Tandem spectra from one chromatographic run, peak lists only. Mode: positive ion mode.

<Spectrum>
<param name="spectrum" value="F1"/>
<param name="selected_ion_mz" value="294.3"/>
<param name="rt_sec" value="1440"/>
<mz>294.3 221.9 202.3 196.9 196.8 196.7 183.9 89.9 87.5 87.5 83.0 73.6</mz>
<relInt>453 1000 572 100 321 99 33 34 50 105 57 152</relInt>
</Spectrum>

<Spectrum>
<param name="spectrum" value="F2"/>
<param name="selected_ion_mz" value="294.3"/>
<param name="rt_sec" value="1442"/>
<mz>294.3 294.3 221.9 202.4 202.3 202.2 196.9 196.8 196.8 196.8 196.8 196.7 184.1 184.1 141.0 87.5 87.5 87.5 87.5 87.5 83.0</mz>
<relInt>489 77 1000 160 574 165 117 349 44 30 93 110 30 38 33 61 33 106 35 44 49</relInt>
</Spectrum>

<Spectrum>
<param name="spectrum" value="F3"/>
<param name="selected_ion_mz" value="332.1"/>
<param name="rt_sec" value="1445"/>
<mz>332.1 313.2 294.3 221.9 202.4 202.3 196.9 196.8 196.7 184.1 87.5 83.0</mz>
<relInt>171 33 439 1000 167 566 101 343 88 33 92 62</relInt>
</Spectrum>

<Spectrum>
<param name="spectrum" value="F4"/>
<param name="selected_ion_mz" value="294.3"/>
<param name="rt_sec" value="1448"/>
<mz>294.3 221.9 202.3 196.9 196.8 196.7 184.1 87.5 87.5 83.0 73.6</mz>
<relInt>470 1000 573 114 345 107 31 97 49 66 139</relInt>
</Spectrum>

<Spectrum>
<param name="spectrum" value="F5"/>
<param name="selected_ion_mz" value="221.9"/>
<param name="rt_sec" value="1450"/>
<mz>221.9 202.3 196.9 196.8 196.7 184.1 145.9 143.8 137.8 128.0 89.9 87.5 87.4 83.0 81.7 73.6 71.3 64.1 63.7 61.4</mz>
<relInt>1000 568 114 330 115 37 21 21 23 21 37 101 55 62 24 121 24 25 23 27</relInt>
</Spectrum>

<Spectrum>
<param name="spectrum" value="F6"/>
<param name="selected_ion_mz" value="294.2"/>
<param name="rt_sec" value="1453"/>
<mz>294.2 221.9 202.3 196.9 196.8 196.7 184.1 87.5 87.4 83.0 73.6</mz>
<relInt>493 1000 578 97 351 114 38 96 49 65 157</relInt>
</Spectrum>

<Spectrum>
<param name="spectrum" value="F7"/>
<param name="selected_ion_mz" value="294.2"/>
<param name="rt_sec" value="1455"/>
<mz>294.2 221.9 202.4 202.3 202.2 196.9 196.9 196.8 196.8 196.7 184.1 89.9 87.5 87.5 87.5 87.4 83.0 73.6 73.6</mz>
<relInt>479 1000 153 569 159 98 45 353 60 108 36 33 48 92 32 45 68 150 36</relInt>
</Spectrum>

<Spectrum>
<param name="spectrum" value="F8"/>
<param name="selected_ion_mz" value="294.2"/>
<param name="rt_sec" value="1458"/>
<mz>294.3 294.3 294.2 221.9 202.4 202.3 202.2 196.9 196.9 196.8 196.8 196.8 196.8 196.7 89.9 87.5 87.5 87.5 83.0 73.6 73.6</mz>
<relInt>45 459 99 1000 146 574 156 118 50 55 331 40 86 106 31 40 76 34 58 129 33</relInt>
</Spectrum>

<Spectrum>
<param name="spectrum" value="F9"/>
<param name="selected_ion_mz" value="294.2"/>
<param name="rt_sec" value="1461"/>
<mz>294.3 221.8 202.3 196.9 196.8 196.7 184.1 87.5 83.0 73.6</mz>
<relInt>455 1000 556 108 338 108 34 84 53 135</relInt>
</Spectrum>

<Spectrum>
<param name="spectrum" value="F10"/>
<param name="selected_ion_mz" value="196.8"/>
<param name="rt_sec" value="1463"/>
<mz>196.9 196.9 196.8 196.8 196.8 196.7 196.6 184.1 182.7 182.1 177.8 116.5 105.6 94.7 87.5 87.5 87.5 87.5 83.0 73.6 73.6 55.5</mz>
<relInt>314 157 94 1000 180 316 70 126 75 71 71 79 79 70 109 79 289 151 222 82 495 453</relInt>
</Spectrum>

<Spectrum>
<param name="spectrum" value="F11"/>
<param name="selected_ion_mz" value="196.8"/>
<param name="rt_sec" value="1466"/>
<mz>196.9 196.9 196.8 196.8 196.7 196.7 187.0 184.1 140.5 125.5 89.9 87.5 87.5 87.5 87.5 83.0 73.6 73.6 73.6 73.6 57.7 55.5</mz>
<relInt>296 134 1000 152 291 123 74 80 70 67 115 145 255 76 129 177 147 396 224 104 68 521</relInt>
</Spectrum>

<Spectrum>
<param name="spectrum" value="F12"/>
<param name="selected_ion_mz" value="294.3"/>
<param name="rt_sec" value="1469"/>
<mz>294.3 294.2 221.9 202.4 202.3 202.2 196.9 196.9 196.8 196.8 196.7 196.7 184.1 167.5 89.9 87.5 87.5 87.5 83.0 73.6 73.6</mz>
<relInt>486 48 1000 161 579 145 121 38 333 62 100 31 36 30 34 47 109 49 51 155 45</relInt>
</Spectrum>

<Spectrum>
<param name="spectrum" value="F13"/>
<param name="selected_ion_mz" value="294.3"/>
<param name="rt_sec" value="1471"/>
<mz>294.3 221.9 202.4 202.3 202.2 196.9 196.8 196.7 183.9 90.2 89.9 87.5 87.5 87.5 83.0</mz>
<relInt>398 1000 154 565 143 97 347 104 32 33 40 42 94 45 53</relInt>
</Spectrum>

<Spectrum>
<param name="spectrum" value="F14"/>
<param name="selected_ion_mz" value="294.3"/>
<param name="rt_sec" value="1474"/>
<mz>294.3 221.9 221.8 219.2 202.3 196.9 196.8 196.7 196.7 184.1 87.5 83.0 73.6</mz>
<relInt>450 36 1000 34 592 103 337 113 36 33 105 61 123</relInt>
</Spectrum>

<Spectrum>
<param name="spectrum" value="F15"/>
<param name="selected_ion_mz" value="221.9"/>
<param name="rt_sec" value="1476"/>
<mz>221.9 202.3 202.2 198.2 196.9 196.8 196.7 195.7 184.1 175.2 164.4 154.4 130.1 94.5 89.9 87.5 87.5 83.0 82.0 78.3 73.6 69.0</mz>
<relInt>1000 568 171 26 96 339 123 24 32 23 25 24 22 25 40 40 106 61 21 26 158 23</relInt>
</Spectrum>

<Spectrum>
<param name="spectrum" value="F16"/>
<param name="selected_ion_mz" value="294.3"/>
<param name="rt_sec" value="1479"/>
<mz>294.3 294.3 221.9 202.4 202.3 202.2 196.9 196.9 196.8 196.8 196.7 89.9 87.5 87.5 87.5 83.0 73.6 73.6</mz>
<relInt>445 85 1000 155 575 166 110 54 344 90 103 40 39 93 51 54 151 40</relInt>
</Spectrum>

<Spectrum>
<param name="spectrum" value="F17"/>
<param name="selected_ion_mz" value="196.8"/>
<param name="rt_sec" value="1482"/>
<mz>196.9 196.8 196.7 185.0 184.1 166.1 141.5 140.8 135.5 98.6 89.9 87.5 83.0 73.6 55.5 53.7</mz>
<relInt>311 1000 312 58 92 77 77 89 80 68 108 291 199 378 512 68</relInt>
</Spectrum>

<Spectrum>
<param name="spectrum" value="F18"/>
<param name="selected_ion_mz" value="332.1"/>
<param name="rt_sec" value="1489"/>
<mz>332.1 313.2 294.3 294.3 294.2 221.9 221.9 202.4 202.3 202.2 196.9 196.9 196.9 196.8 196.8 196.7 87.5 87.5 87.5 83.0</mz>
<relInt>183 33 171 417 37 44 1000 150 568 149 32 100 53 338 68 106 57 94 58 69</relInt>
</Spectrum>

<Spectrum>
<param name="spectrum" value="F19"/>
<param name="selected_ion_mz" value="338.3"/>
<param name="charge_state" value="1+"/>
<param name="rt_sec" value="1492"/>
<mz>332.1 303.3 294.3 294.3 294.3 294.2 221.9 221.9 221.8 202.4 202.3 202.2 196.9 196.8 196.8 196.7 163.1 149.1 87.5 87.5 87.5 83.0</mz>
<relInt>161 479 42 59 461 63 60 1000 49 158 577 162 107 343 82 107 53 51 47 98 51 70</relInt>
</Spectrum>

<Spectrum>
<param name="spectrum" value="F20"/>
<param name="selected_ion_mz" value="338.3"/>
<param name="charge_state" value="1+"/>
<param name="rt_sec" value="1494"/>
<mz>332.1 303.3 294.3 294.3 294.2 254.3 233.2 221.9 202.4 202.3 202.2 196.9 196.9 196.8 196.8 196.7 177.2 149.1 135.1 87.5 87.5 83.0</mz>
<relInt>178 791 68 438 112 43 48 1000 163 585 142 111 63 338 95 97 41 63 42 44 100 71</relInt>
</Spectrum>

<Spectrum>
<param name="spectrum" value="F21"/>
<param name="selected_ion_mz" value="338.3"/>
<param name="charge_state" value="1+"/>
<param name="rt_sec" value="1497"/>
<mz>332.1 313.2 304.3 294.3 221.9 221.9 202.4 202.3 202.2 196.9 196.9 196.8 196.8 196.7 183.9 87.5 87.5 87.5 83.0</mz>
<relInt>174 55 148 451 37 1000 157 575 150 130 43 354 62 113 39 55 96 57 55</relInt>
</Spectrum>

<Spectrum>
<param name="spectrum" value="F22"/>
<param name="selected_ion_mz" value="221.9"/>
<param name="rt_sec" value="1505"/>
<mz>221.9 202.4 202.3 202.2 197.0 196.9 196.9 196.8 196.8 196.7 184.1 183.3 162.1 109.3 87.5 87.5 87.5 83.0 78.3 73.6 73.6 73.6</mz>
<relInt>1000 166 584 152 29 98 39 356 69 108 39 26 25 26 60 91 40 61 24 34 141 45</relInt>
</Spectrum>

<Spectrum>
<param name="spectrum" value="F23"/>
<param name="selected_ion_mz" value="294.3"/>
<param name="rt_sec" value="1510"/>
<mz>294.3 294.2 221.9 221.8 202.4 202.3 202.3 202.2 196.9 196.9 196.8 196.8 196.8 196.7 184.1 184.1 89.9 87.5 87.5 87.5 83.0 73.6</mz>
<relInt>478 32 1000 34 148 588 30 141 119 43 347 32 82 119 34 31 32 45 99 31 54 136</relInt>
</Spectrum>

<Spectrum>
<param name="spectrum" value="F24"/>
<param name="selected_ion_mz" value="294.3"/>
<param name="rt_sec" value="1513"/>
<mz>294.4 294.3 221.9 202.3 196.9 196.8 196.7 196.7 87.5 87.5 83.0 73.6</mz>
<relInt>37 484 1000 588 108 344 106 31 113 51 65 172</relInt>
</Spectrum>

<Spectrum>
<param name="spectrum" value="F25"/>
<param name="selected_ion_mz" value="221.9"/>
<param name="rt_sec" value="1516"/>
<mz>221.9 202.3 202.2 196.9 196.8 196.7 184.1 176.1 166.4 165.7 129.9 118.9 100.8 92.0 89.9 87.5 87.4 83.0 73.6 71.9 62.9</mz>
<relInt>1000 563 173 131 334 116 36 22 25 24 28 19 25 20 42 102 49 53 113 19 22</relInt>
</Spectrum>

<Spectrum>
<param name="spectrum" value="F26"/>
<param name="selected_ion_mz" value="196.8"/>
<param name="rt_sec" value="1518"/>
<mz>197.0 196.9 196.9 196.8 196.8 196.8 196.7 90.3 89.9 87.5 87.5 87.5 87.4 83.0 73.6 73.6 73.6 73.6 55.5 53.4 52.1 50.2</mz>
<relInt>122 342 201 155 1000 239 344 88 90 114 93 236 120 158 386 137 128 86 510 69 81 87</relInt>
</Spectrum>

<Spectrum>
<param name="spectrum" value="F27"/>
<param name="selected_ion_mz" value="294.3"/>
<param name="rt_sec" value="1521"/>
<mz>294.3 294.2 221.9 202.4 202.3 202.2 196.9 196.9 196.8 196.8 196.7 184.1 87.5 87.5 87.5 87.5 83.0</mz>
<relInt>443 39 1000 134 592 146 110 39 353 76 93 34 64 87 30 39 61</relInt>
</Spectrum>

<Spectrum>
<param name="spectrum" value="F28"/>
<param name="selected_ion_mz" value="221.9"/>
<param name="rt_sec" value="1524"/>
<mz>221.9 212.2 209.0 208.5 202.3 202.2 196.9 196.8 196.7 195.7 184.1 157.9 132.3 88.9 87.5 87.5 83.0 73.6</mz>
<relInt>1000 19 26 26 562 142 103 344 95 27 35 21 20 22 96 46 58 150</relInt>
</Spectrum>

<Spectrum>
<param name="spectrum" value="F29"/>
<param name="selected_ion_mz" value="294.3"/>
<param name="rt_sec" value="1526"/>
<mz>294.3 221.9 202.3 196.9 196.8 196.7 183.9 87.5 87.5 87.5 83.0 73.6</mz>
<relInt>493 1000 575 104 354 102 30 48 105 49 46 160</relInt>
</Spectrum>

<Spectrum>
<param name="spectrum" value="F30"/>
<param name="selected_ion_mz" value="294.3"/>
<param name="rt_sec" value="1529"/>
<mz>294.3 249.8 221.9 202.3 196.9 196.8 196.7 87.5 87.5 87.4 83.0 73.6</mz>
<relInt>480 32 1000 578 113 316 108 40 95 37 64 167</relInt>
</Spectrum>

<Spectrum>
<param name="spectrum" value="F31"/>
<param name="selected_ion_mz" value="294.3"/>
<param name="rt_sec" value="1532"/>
<mz>294.3 221.9 202.3 196.9 196.8 196.7 196.7 184.1 89.9 87.5 83.0 73.6</mz>
<relInt>475 1000 569 108 340 106 34 30 31 91 61 157</relInt>
</Spectrum>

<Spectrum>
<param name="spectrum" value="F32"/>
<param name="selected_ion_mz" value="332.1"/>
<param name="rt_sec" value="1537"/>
<mz>332.1 294.3 221.9 221.8 202.4 202.3 202.2 196.9 196.9 196.8 196.8 196.7 184.1 89.9 87.5 87.5 87.5 83.0</mz>
<relInt>181 437 1000 41 138 587 150 109 53 343 76 112 37 33 43 92 54 73</relInt>
</Spectrum>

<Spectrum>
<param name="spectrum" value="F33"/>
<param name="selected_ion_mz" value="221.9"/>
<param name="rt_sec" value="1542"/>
<mz>221.9 202.3 197.0 196.9 196.8 196.7 184.2 168.0 164.1 159.3 152.1 141.0 111.0 89.9 87.5 87.5 83.0 77.2 73.6 68.7 56.0 53.1</mz>
<relInt>1000 569 33 117 336 105 38 23 27 26 22 29 25 22 37 108 61 24 141 23 19 20</relInt>
</Spectrum>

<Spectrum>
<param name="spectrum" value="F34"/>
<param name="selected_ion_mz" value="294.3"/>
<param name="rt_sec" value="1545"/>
<mz>294.4 294.3 294.3 221.9 202.4 202.3 202.2 196.9 196.9 196.9 196.8 196.8 196.7 87.5 87.5 87.5 83.0</mz>
<relInt>123 465 114 1000 166 573 163 40 94 62 335 76 111 47 92 46 57</relInt>
</Spectrum>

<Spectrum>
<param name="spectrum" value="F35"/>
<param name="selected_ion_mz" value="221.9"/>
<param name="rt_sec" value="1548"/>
<mz>221.9 202.7 202.3 202.2 196.9 196.8 196.7 184.1 141.0 139.5 89.9 87.5 83.0 73.6</mz>
<relInt>1000 28 578 161 91 341 107 38 25 28 33 98 58 102</relInt>
</Spectrum>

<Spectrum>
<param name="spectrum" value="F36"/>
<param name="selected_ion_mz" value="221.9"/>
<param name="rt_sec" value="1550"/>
<mz>221.9 202.4 202.3 202.2 197.0 196.9 196.9 196.8 196.8 196.7 184.1 183.4 117.3 101.6 90.2 89.9 87.5 87.5 87.5 83.0 73.6 59.0</mz>
<relInt>1000 157 558 160 24 115 47 331 65 106 27 30 24 27 35 31 43 94 44 69 130 24</relInt>
</Spectrum>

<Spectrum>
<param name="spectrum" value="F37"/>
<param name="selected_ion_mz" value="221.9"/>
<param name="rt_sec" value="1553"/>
<mz>221.8 202.3 202.2 202.0 196.9 196.8 196.7 184.1 183.7 155.2 138.5 126.1 90.2 89.9 87.5 87.5 83.0 79.4 73.6 72.1 64.0 55.0</mz>
<relInt>1000 576 146 26 115 348 112 37 35 23 29 24 30 37 57 102 65 25 152 23 23 21</relInt>
</Spectrum>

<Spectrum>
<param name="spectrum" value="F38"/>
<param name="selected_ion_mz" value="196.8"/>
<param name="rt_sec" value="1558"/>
<mz>196.9 196.9 196.8 196.8 196.7 184.2 183.9 143.9 129.5 123.9 89.9 87.5 87.5 87.5 87.5 87.5 83.0 79.4 73.6 73.6 55.5 53.4</mz>
<relInt>331 163 1000 235 338 122 84 75 80 73 82 173 84 288 76 166 182 71 119 383 514 86</relInt>
</Spectrum>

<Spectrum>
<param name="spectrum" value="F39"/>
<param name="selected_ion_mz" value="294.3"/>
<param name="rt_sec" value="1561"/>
<mz>294.3 294.3 221.8 202.4 202.3 202.2 196.9 196.9 196.8 196.8 196.7 184.2 87.5 87.5 87.4 83.0 73.6 73.6</mz>
<relInt>466 105 1000 136 580 144 117 37 334 83 108 40 62 98 56 53 151 68</relInt>
</Spectrum>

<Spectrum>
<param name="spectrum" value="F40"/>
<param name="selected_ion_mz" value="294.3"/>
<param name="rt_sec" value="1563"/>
<mz>294.3 294.3 221.9 202.4 202.3 202.2 196.9 196.9 196.8 196.8 196.7 196.7 184.2 100.0 89.9 87.5 87.5 87.5 83.0 73.6 73.6</mz>
<relInt>454 140 1000 160 597 159 110 42 345 82 110 33 33 31 35 61 90 31 57 134 74</relInt>
</Spectrum>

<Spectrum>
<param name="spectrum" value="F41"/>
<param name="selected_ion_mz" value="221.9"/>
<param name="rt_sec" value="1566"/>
<mz>221.9 202.7 202.3 196.9 196.8 196.7 184.1 154.6 148.3 144.0 90.2 89.9 87.5 87.5 87.5 83.0 75.0 73.6 64.1</mz>
<relInt>1000 28 582 106 339 109 28 25 24 23 28 46 51 89 44 49 23 131 23</relInt>
</Spectrum>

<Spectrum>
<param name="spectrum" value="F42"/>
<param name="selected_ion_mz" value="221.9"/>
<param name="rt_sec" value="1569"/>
<mz>221.9 202.3 197.0 196.9 196.8 196.7 177.6 134.6 126.8 87.5 87.5 87.5 83.0 76.9 73.6 73.6 64.2</mz>
<relInt>1000 565 27 95 323 112 25 29 23 38 85 49 50 21 117 34 28</relInt>
</Spectrum>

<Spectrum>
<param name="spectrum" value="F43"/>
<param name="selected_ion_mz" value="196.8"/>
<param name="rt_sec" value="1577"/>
<mz>196.9 196.9 196.8 196.8 196.8 196.7 184.2 183.4 177.0 153.0 117.9 87.5 87.5 87.5 87.4 83.0 73.6 73.6 73.6 66.4 64.0 55.5</mz>
<relInt>329 198 100 1000 237 329 86 79 85 71 74 105 163 307 118 181 125 111 379 73 73 503</relInt>
</Spectrum>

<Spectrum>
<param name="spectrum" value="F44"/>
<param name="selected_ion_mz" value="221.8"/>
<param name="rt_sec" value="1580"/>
<mz>221.8 202.3 196.8 196.7 184.2 183.9 183.4 183.0 164.4 104.2 88.9 87.5 83.0 74.0 73.6 65.1 61.7</mz>
<relInt>1000 568 345 102 41 27 33 25 23 26 21 99 62 21 130 19 25</relInt>
</Spectrum>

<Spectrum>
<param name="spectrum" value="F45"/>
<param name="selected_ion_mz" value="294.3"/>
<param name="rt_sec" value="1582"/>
<mz>294.3 294.3 221.9 221.8 202.4 202.3 202.2 196.9 196.9 196.8 196.8 196.7 196.7 184.1 183.8 87.5 87.5 87.4 83.0 73.6</mz>
<relInt>45 500 72 1000 140 593 158 119 43 341 86 115 33 33 36 47 108 50 56 153</relInt>
</Spectrum>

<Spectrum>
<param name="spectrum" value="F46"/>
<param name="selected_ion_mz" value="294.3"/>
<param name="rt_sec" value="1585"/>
<mz>294.3 294.3 221.8 221.8 202.4 202.3 202.2 196.9 196.9 196.8 196.8 196.7 184.1 89.9 87.5 87.5 87.5 83.0 73.6 73.6</mz>
<relInt>484 72 1000 48 152 566 154 93 49 336 75 102 36 33 49 105 42 46 143 49</relInt>
</Spectrum>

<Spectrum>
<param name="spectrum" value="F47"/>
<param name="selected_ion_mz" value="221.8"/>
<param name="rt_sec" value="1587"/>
<mz>221.8 202.4 202.3 202.2 196.9 196.9 196.9 196.8 196.8 196.7 196.7 174.9 144.8 87.5 87.5 87.5 87.4 86.8 83.0 73.6 73.6 62.4</mz>
<relInt>1000 136 585 149 27 114 49 343 75 107 25 24 24 45 97 52 27 25 52 34 159 28</relInt>
</Spectrum>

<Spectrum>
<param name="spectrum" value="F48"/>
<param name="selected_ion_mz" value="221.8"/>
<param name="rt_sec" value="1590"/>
<mz>221.8 202.4 202.3 202.2 196.9 196.9 196.8 196.8 196.7 154.6 153.0 145.4 140.9 95.4 90.2 87.5 87.5 87.5 83.0 73.6 73.6 60.9</mz>
<relInt>1000 127 563 140 102 40 337 58 102 25 24 24 27 25 27 57 92 44 55 45 159 25</relInt>
</Spectrum>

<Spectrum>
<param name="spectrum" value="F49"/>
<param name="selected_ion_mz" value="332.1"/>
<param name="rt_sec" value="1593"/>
<mz>332.1 294.4 294.4 294.3 294.2 294.2 221.8 202.4 202.3 202.2 196.9 196.9 196.9 196.8 196.8 196.7 196.7 184.1 87.5 87.5 87.5 83.0</mz>
<relInt>177 33 59 486 59 41 1000 158 575 165 43 118 49 353 76 117 31 30 49 101 51 72</relInt>
</Spectrum>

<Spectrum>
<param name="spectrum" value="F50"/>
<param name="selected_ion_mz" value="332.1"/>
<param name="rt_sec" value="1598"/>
<mz>332.1 294.3 294.2 221.8 202.3 196.9 196.8 196.7 184.1 87.5 87.5 87.5 83.0</mz>
<relInt>171 471 39 1000 564 106 321 109 33 49 94 49 49</relInt>
</Spectrum>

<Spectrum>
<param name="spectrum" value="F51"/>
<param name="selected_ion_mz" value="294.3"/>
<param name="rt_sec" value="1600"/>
<mz>294.4 294.3 221.8 202.3 196.9 196.8 196.7 87.5 87.5 87.5 83.0 73.6</mz>
<relInt>38 478 1000 585 106 351 104 50 101 39 69 152</relInt>
</Spectrum>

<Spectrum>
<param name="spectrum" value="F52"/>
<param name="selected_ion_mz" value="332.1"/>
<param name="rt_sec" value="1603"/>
<mz>332.1 313.2 294.3 221.8 202.4 202.3 202.2 196.9 196.8 196.7 184.1 141.0 89.9 87.5 87.5 83.0</mz>
<relInt>157 32 479 1000 170 578 169 107 338 101 36 31 30 99 45 66</relInt>
</Spectrum>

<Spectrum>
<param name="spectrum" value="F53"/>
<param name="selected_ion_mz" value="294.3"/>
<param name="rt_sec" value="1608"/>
<mz>294.4 294.3 294.3 221.9 202.4 202.3 202.2 196.9 196.9 196.8 196.8 196.7 184.1 87.5 87.5 83.0 73.6 73.6</mz>
<relInt>35 134 431 1000 149 561 155 91 55 337 67 96 32 62 105 65 138 52</relInt>
</Spectrum>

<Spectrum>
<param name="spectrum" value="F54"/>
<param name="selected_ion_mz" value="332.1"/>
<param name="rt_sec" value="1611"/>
<mz>332.1 294.3 294.3 294.3 221.8 202.4 202.3 202.2 196.9 196.9 196.8 196.8 196.7 196.7 184.1 89.9 87.5 87.5 87.5 87.5 83.0</mz>
<relInt>174 476 68 35 1000 155 582 135 114 65 329 75 109 33 34 33 47 35 82 45 55</relInt>
</Spectrum>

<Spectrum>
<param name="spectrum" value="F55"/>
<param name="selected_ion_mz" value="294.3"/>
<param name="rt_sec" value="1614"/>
<mz>294.3 221.9 221.9 202.4 202.3 202.2 196.9 196.9 196.8 196.8 196.7 184.1 87.5 87.5 87.5 83.0 73.6</mz>
<relInt>504 44 1000 137 574 136 106 40 343 68 91 32 53 106 46 53 166</relInt>
</Spectrum>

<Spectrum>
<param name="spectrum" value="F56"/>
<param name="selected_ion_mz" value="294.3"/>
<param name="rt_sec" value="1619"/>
<mz>294.4 294.3 294.3 294.2 294.2 221.9 202.4 202.3 202.2 197.0 196.9 196.9 196.8 196.8 196.7 184.1 141.0 89.9 87.5 87.5 87.4 83.0</mz>
<relInt>43 130 451 65 32 1000 160 580 155 33 103 60 334 88 108 35 34 32 56 94 50 58</relInt>
</Spectrum>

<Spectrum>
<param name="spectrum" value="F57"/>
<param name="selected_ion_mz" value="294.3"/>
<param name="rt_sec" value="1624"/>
<mz>294.3 294.3 221.8 202.4 202.3 202.2 196.9 196.9 196.8 196.8 196.7 89.9 87.5 87.5 87.5 83.0 73.6 73.6</mz>
<relInt>91 458 1000 159 564 151 110 67 345 57 121 30 38 96 43 60 132 40</relInt>
</Spectrum>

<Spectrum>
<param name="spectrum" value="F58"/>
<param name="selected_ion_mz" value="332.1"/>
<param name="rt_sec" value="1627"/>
<mz>332.1 313.2 294.3 294.2 221.9 202.4 202.3 202.2 196.9 196.9 196.9 196.8 196.8 196.7 196.7 196.7 184.1 87.5 87.5 87.5 87.5 83.0</mz>
<relInt>162 35 456 34 1000 137 570 148 31 95 67 348 73 94 35 33 33 48 105 41 55 51</relInt>
</Spectrum>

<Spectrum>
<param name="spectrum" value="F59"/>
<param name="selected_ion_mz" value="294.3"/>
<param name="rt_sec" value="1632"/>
<mz>294.3 221.9 221.9 221.8 202.4 202.3 202.2 196.9 196.9 196.8 196.8 196.7 184.1 87.5 87.5 87.5 83.0 73.6</mz>
<relInt>468 52 1000 59 152 592 154 111 73 332 75 102 33 44 83 56 62 136</relInt>
</Spectrum>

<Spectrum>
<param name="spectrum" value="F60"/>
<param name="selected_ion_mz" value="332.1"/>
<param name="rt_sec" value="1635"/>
<mz>332.1 313.2 294.3 294.3 221.9 202.4 202.3 202.2 202.2 196.9 196.9 196.8 196.8 196.7 184.1 89.9 87.5 87.5 87.5 83.0</mz>
<relInt>167 39 489 48 1000 153 553 167 30 102 41 335 56 110 43 34 43 99 56 76</relInt>
</Spectrum>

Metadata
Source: Streptomyces sp.
Run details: strain: MA37; method: HR-ESI-MS
Title: Legonoxamine B siderophore
Repository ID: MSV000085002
